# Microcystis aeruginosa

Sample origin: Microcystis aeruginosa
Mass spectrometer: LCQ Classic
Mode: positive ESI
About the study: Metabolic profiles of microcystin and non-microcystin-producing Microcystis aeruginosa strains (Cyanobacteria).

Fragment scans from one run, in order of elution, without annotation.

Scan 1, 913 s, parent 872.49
strong (>30%): 593.1069 594.1895
medium (5-30%): 533.1730 534.1764 592.1451
weak (<5%): 595.2874

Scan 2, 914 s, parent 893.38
strong (>30%): 539.0872 615.0001
medium (5-30%): 541.7810 574.8987 580.3525 582.5745 583.9573 595.9043 614.0474 616.0264 630.3149 822.2896
weak (<5%): 349.9343 642.3452

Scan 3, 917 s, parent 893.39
strong (>30%): 539.1742 614.9717
medium (5-30%): 538.2585 540.2317 615.9937
weak (<5%): 542.2844

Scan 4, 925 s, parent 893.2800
strong (>30%): 539.1313 614.8781
medium (5-30%): 560.7795 582.5410 615.9595
weak (<5%): 484.5015 509.8967 540.1406 543.9235 551.1379 577.8685 612.7729 621.4705 861.3220

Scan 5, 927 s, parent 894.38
strong (>30%): 539.1567 614.8411
medium (5-30%): 540.1924 582.3533 613.8889 615.9526
weak (<5%): 559.1561 581.2003 777.7880 835.6207 877.2178

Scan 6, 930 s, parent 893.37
strong (>30%): 539.1909 614.9451
medium (5-30%): 567.5601 614.2677 615.9341
weak (<5%): 534.9688 540.2312 541.9426 580.6514 583.4612 698.5081 824.0248 849.3918 876.2134

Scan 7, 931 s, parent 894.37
strong (>30%): 539.1855 614.8972
medium (5-30%): 540.2434 570.1221 582.2657 614.0051 616.0559
weak (<5%): 494.9956 542.2964 570.8838 578.8942 618.6752 719.4033 875.1249

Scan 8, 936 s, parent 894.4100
strong (>30%): 539.1665 540.1631 615.0287
medium (5-30%): 582.6943 614.1571 616.0627
weak (<5%): 541.0583 542.9539 564.7351

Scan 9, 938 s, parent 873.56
strong (>30%): 593.1515 594.0944
medium (5-30%): 533.0884 534.3643 595.1030
weak (<5%): 468.9631 535.0968 561.3551 592.5488

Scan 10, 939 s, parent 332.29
strong (>30%): 239.9714 281.9682
medium (5-30%): 313.7253

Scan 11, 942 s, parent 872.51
strong (>30%): 593.1077 594.1897
medium (5-30%): 533.2102 534.1614 592.1365
weak (<5%): 595.1187

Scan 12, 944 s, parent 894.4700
strong (>30%): 539.1793 614.9031
medium (5-30%): 521.8887 540.3069 582.7878 614.0500 615.8630
weak (<5%): 513.6514 580.6909 679.6282 689.6061 719.1685 850.3087

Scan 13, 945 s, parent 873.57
strong (>30%): 593.1499 594.1128 595.1655
medium (5-30%): 533.4178 534.2029
weak (<5%): 535.2183 536.2681

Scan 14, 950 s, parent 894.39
strong (>30%): 539.1700 540.1250 614.9893
medium (5-30%): 582.6895 614.0592 615.8718 616.6652
weak (<5%): 542.9082 581.6968 634.8616 892.3467

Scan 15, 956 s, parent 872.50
strong (>30%): 593.1445
medium (5-30%): 533.1477 534.2148 592.1619 594.2139
weak (<5%): 870.6783

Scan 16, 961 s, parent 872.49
strong (>30%): 593.1382 594.1511
medium (5-30%): 533.1819 534.2042 592.0657

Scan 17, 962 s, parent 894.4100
strong (>30%): 539.1882 614.9414
medium (5-30%): 540.1936 613.9641 616.0054
weak (<5%): 411.4431 579.6310 580.6267 581.6753 582.8030 776.7566

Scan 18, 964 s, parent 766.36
strong (>30%): 749.0708
medium (5-30%): 291.0841 334.7125 342.8222 397.0767 424.7764 440.7257 642.9600 697.5159 704.9832 730.2843
weak (<5%): 413.0889 469.0495 622.5945

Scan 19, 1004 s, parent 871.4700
strong (>30%): 533.1812 593.1343
medium (5-30%): 592.1125 594.1628
weak (<5%): 534.1772

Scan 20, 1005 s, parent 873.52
strong (>30%): 534.2273 593.2017 594.1653
medium (5-30%): 533.2107 535.2139 592.2297 595.1184

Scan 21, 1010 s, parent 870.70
strong (>30%): 533.1462 593.1266
medium (5-30%): 592.1306
weak (<5%): 591.1694

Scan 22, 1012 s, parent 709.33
strong (>30%): 552.0856 596.0178 596.9319
medium (5-30%): 394.9346 466.0681 491.9059 553.2551 586.3160 592.5510 623.5474 626.3289 651.1531 691.4312

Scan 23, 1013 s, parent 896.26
strong (>30%): 540.1919 541.1667 616.1907 617.0876
medium (5-30%): 539.3728 542.3812 543.9286 583.4886 584.4689 614.0903 614.8787 654.9069 691.5308
weak (<5%): 553.2349

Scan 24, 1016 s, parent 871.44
strong (>30%): 533.1937 593.1427
medium (5-30%): 592.1643 594.1737
weak (<5%): 534.2209 561.2222

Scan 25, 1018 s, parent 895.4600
strong (>30%): 539.2156 540.1699 615.0922 615.9736
medium (5-30%): 541.1569 542.9915 582.7446 583.7061 614.2097 616.9252
weak (<5%): 543.8911 578.3170

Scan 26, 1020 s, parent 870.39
strong (>30%): 533.1440 593.1390
medium (5-30%): 591.0200 592.1019
weak (<5%): 519.1975 520.0557

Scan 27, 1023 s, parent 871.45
strong (>30%): 533.2043 593.1454
medium (5-30%): 592.1547 594.1331
weak (<5%): 534.2012

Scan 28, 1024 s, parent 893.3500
strong (>30%): 539.1910 614.9639
medium (5-30%): 614.0286
weak (<5%): 538.5549 580.2395 582.7112

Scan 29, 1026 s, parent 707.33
strong (>30%): 550.0171 593.9858
medium (5-30%): 335.2047 378.8448 518.1056 519.7432 551.1855 567.0948 585.9741 595.0289 675.0615 707.3252
weak (<5%): 506.7821 690.9485

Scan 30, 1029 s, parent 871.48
strong (>30%): 533.1930 593.1646
medium (5-30%): 534.1890 592.2200 594.1370

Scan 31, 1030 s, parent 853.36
strong (>30%): 696.1783 740.0574 761.1696
medium (5-30%): 517.9530 560.0027 575.1050 677.9164 695.3259 697.1680 741.0151 759.3402 762.2190 825.1914 826.1206

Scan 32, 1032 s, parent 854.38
strong (>30%): 761.2269 762.2202
medium (5-30%): 560.1772 575.1094 678.3040 696.1997 697.2227 698.1931 717.3593 740.1923 741.1127 742.1193 825.3224 835.2914

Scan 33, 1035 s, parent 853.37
strong (>30%): 696.2108 740.1016 761.1708
medium (5-30%): 518.0544 560.1021 585.9949 677.2063 678.2144 697.2163 741.1582 747.3118 762.1981 825.1656 836.1476

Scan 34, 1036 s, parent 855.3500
strong (>30%): 697.1597 741.1932 762.2229 763.2238
medium (5-30%): 519.0681 561.1975 696.2604 698.2386 742.2013 743.3124 761.2039 826.2401 836.1719 837.2125

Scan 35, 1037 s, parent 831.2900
strong (>30%): 424.0835 510.0890 534.9899 563.1104 653.1001 669.1206 680.9884 721.1173 725.1050 739.1498 785.0787 803.1909 813.1631
medium (5-30%): 694.9391

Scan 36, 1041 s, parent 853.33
strong (>30%): 696.1714 740.1516 761.1400
medium (5-30%): 518.0557 560.1622 585.9857 653.2239 677.2344 678.0613 697.1803 741.1781 762.1483 825.0743 835.1272

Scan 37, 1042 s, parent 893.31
strong (>30%): 539.1812 614.9554
medium (5-30%): 614.0042
weak (<5%): 538.3379 540.1462 570.0138 582.6489 615.8992

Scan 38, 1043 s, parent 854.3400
strong (>30%): 697.1693 761.1510 762.1603
medium (5-30%): 518.2725 575.0115 696.0984 698.0903 740.1044 741.1785 742.0502 759.0735 826.1766 835.1002 836.1146

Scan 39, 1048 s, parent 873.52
strong (>30%): 593.2025 594.1676
medium (5-30%): 533.2581 534.2025 535.2476 592.3578 595.1724

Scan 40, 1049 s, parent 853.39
strong (>30%): 696.1564 740.1444 761.1635
medium (5-30%): 461.9548 560.1111 575.2163 677.0981 695.0426 697.0984 741.1730 759.2046 762.0961 825.2628 835.1073

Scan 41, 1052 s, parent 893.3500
strong (>30%): 539.1864 614.9313
medium (5-30%): 613.9407
weak (<5%): 538.2698 540.1593 582.6495 615.9863

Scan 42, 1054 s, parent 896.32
strong (>30%): 540.2051 541.1824 615.9651 616.9730
medium (5-30%): 539.2173 615.0327 617.9955
weak (<5%): 542.1575 583.2483 584.2058 584.8848 613.9740 653.8936 818.7999

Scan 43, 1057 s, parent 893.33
strong (>30%): 539.1755 614.9368
medium (5-30%): 614.0259
weak (<5%): 540.1384 541.8641 570.0208 582.5540

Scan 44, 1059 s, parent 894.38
strong (>30%): 539.1980 614.9888 615.9795
medium (5-30%): 540.1848 582.7236 613.9808

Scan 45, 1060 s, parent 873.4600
strong (>30%): 593.2495 594.2004
medium (5-30%): 533.2274 534.2502 535.2587 592.3341 595.2418

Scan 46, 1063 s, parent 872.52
strong (>30%): 533.1812 593.1625 594.1843
medium (5-30%): 534.1980 592.1808
weak (<5%): 561.0959

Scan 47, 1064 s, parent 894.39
strong (>30%): 539.2092 614.9628
medium (5-30%): 540.2285 614.0046 615.9817
weak (<5%): 538.3461

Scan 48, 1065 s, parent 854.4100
strong (>30%): 761.1849 762.2181
medium (5-30%): 560.1858 575.1318 696.1597 697.1638 698.1025 740.1633 741.1656 742.0767 763.1178 825.1680 826.1630 835.2141

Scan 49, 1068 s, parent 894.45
strong (>30%): 539.2256 614.9111
medium (5-30%): 540.2065 613.8567 615.9324
weak (<5%): 538.5504 582.2141 582.8772

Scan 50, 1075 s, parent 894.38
strong (>30%): 539.2024 540.2052 614.9607
medium (5-30%): 582.6265 614.0203 615.9827
weak (<5%): 538.2402 570.0188

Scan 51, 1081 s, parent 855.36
strong (>30%): 762.2041 763.1949
medium (5-30%): 560.1335 696.2561 697.1799 698.1943 741.1749 742.0415 743.1016 760.2610 761.2488 836.2261 837.2463 853.5667

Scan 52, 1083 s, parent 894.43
strong (>30%): 539.2130 540.1877 614.9658 615.9500
medium (5-30%): 582.5842 614.0466

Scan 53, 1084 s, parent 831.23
strong (>30%): 509.8911 669.0798 759.0940 803.0723
medium (5-30%): 491.6656 534.9744 589.1235 628.9382 640.7490 651.0237 652.6862 718.2573 771.3693 813.1227

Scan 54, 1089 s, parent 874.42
strong (>30%): 593.2081 594.2100 595.1772
medium (5-30%): 533.2114 534.1731 535.1711 596.1692
weak (<5%): 536.2876 562.1708 592.1409

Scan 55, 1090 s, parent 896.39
strong (>30%): 539.2994 540.2417 541.1938 615.0481 615.9846 616.9810
medium (5-30%): 542.1293 583.5775 618.0251
weak (<5%): 538.6091 584.6970 819.2041 894.6207

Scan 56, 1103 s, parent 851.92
strong (>30%): 627.1868 696.1082 722.0852 740.0714
medium (5-30%): 349.7732 405.0845 418.4854 517.9768 585.9479 697.0562 761.5383 767.2092 792.0765 825.2870

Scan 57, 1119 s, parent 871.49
strong (>30%): 533.2067 593.1578
medium (5-30%): 592.1967 594.1934
weak (<5%): 519.2598 520.0770 534.2681 561.1958

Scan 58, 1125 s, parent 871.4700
strong (>30%): 533.2166 593.1504
medium (5-30%): 592.2043 594.1506
weak (<5%): 534.1700

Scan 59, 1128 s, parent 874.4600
strong (>30%): 593.1852 594.1890 595.1722
medium (5-30%): 533.2251 534.1755 535.1947 536.1606 596.1508
weak (<5%): 561.9586 592.0645

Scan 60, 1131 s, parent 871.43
strong (>30%): 533.2039 593.1272
medium (5-30%): 592.1868 594.1718
weak (<5%): 534.1980

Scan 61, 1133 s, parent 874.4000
strong (>30%): 594.1984 595.1682
medium (5-30%): 533.1956 534.2218 535.2040 536.2205 593.2068 596.1610
weak (<5%): 592.3817

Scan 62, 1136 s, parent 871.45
strong (>30%): 533.2148 593.1636
medium (5-30%): 534.2091 592.2496 594.1458

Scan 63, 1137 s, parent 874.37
strong (>30%): 593.2714 594.2153 595.1965
medium (5-30%): 533.2668 534.2200 535.1741 596.2147
weak (<5%): 536.1622 592.4287

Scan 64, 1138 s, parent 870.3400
strong (>30%): 533.1709 593.1221
medium (5-30%): 592.0964
weak (<5%): 519.1473 519.8497 531.2417 548.1140 591.0845 811.4414 839.2405

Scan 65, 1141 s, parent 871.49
strong (>30%): 533.1976 593.1479
medium (5-30%): 592.2142 594.1282
weak (<5%): 534.2534

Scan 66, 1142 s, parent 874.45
strong (>30%): 593.2046 594.1874 595.1443
medium (5-30%): 533.2551 534.2163 535.2175 536.1990 596.2026

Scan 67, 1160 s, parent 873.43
strong (>30%): 593.2039 594.1794
medium (5-30%): 533.2156 534.2607 535.2522 592.2074 595.1733

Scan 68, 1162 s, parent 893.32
strong (>30%): 539.1980 614.9397
medium (5-30%): 614.0122
weak (<5%): 538.1450 569.8481 582.6877

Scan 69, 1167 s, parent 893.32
strong (>30%): 539.1501 614.9875
medium (5-30%): 614.1533
weak (<5%): 582.5286

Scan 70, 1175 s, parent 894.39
strong (>30%): 539.2129 614.9519
medium (5-30%): 540.2700 582.6040 613.9611 615.9600
weak (<5%): 570.0005

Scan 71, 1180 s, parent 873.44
strong (>30%): 593.2363 594.2175
medium (5-30%): 533.2700 534.2545 535.1984 592.1929 595.1890

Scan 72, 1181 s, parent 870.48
strong (>30%): 533.1707 593.1331
medium (5-30%): 519.2577 592.1809
weak (<5%): 520.1367 548.0988 561.3325 591.2112

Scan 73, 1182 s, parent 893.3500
strong (>30%): 539.1506 614.9473
medium (5-30%): 613.9618
weak (<5%): 582.7070

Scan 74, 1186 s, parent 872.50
strong (>30%): 593.1790 594.1740
medium (5-30%): 533.2190 534.2292 592.1799

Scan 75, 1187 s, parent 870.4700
strong (>30%): 533.1724 593.1411
medium (5-30%): 592.1396
weak (<5%): 519.2329 520.0966 547.9910 591.1765 838.2936

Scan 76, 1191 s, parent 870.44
strong (>30%): 533.1655 593.1304
medium (5-30%): 519.1628 520.0210 547.9978 591.2366 592.1624
weak (<5%): 838.1327

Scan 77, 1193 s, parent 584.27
strong (>30%): 490.9815 492.0275 503.9940 565.2495
medium (5-30%): 174.9049 243.0861 285.7350 326.0142 328.8580 424.8253 434.9314 473.5712 484.5130 547.4027

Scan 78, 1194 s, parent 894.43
strong (>30%): 539.1553 540.1566 614.9688
medium (5-30%): 582.6196 614.0566 615.9397
weak (<5%): 570.1627 613.4514

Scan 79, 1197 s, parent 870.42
strong (>30%): 533.1448 593.1545
medium (5-30%): 519.1920 520.0847 531.1835 548.0598 591.1685 592.1484 838.3348
weak (<5%): 492.1116 769.2253

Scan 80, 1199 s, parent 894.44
strong (>30%): 539.1926 540.1798 614.9736 615.9180
medium (5-30%): 614.2356
weak (<5%): 570.0359 582.3403 583.7063 612.6765

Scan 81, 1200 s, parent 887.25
strong (>30%): 591.0435 609.1301 869.0565
medium (5-30%): 533.6600 570.0048 575.1128 580.7139 589.6445 593.2052 594.1421 607.1968 608.1418 826.2322
weak (<5%): 530.8564

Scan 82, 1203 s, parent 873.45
strong (>30%): 593.1968 594.1796
medium (5-30%): 533.2400 534.2229 595.1680
weak (<5%): 535.1804

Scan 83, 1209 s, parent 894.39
strong (>30%): 539.1455 540.1704 614.9290
medium (5-30%): 614.0098 615.9148
weak (<5%): 551.7000 570.2119 582.8489

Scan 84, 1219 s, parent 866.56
strong (>30%): 593.0835 594.1355
medium (5-30%): 533.2039 534.1750 592.1454
weak (<5%): 594.9526

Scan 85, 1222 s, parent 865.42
strong (>30%): 533.1234 593.1079
medium (5-30%): 592.1460 594.1622
weak (<5%): 561.1161

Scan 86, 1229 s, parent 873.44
strong (>30%): 593.2209 594.1755
medium (5-30%): 534.2200 595.1239
weak (<5%): 533.2771

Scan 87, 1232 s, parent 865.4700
strong (>30%): 533.1505 593.1106
medium (5-30%): 534.1438 592.1101 594.0398
weak (<5%): 591.0120 728.2295 729.1941

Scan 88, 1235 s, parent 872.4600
strong (>30%): 593.1477
medium (5-30%): 533.2454 594.1394
weak (<5%): 534.1699 592.2053

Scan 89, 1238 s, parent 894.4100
strong (>30%): 539.2048 614.9852
medium (5-30%): 540.2135 613.9473 615.9968
weak (<5%): 570.1812 582.5364 583.2169

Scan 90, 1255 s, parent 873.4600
strong (>30%): 593.2554 594.1702
medium (5-30%): 534.2019 595.1466
weak (<5%): 533.1727

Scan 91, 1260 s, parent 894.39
strong (>30%): 539.2046 614.9323 615.9840
medium (5-30%): 540.2252 582.7041 613.8923
weak (<5%): 538.2775 570.0410
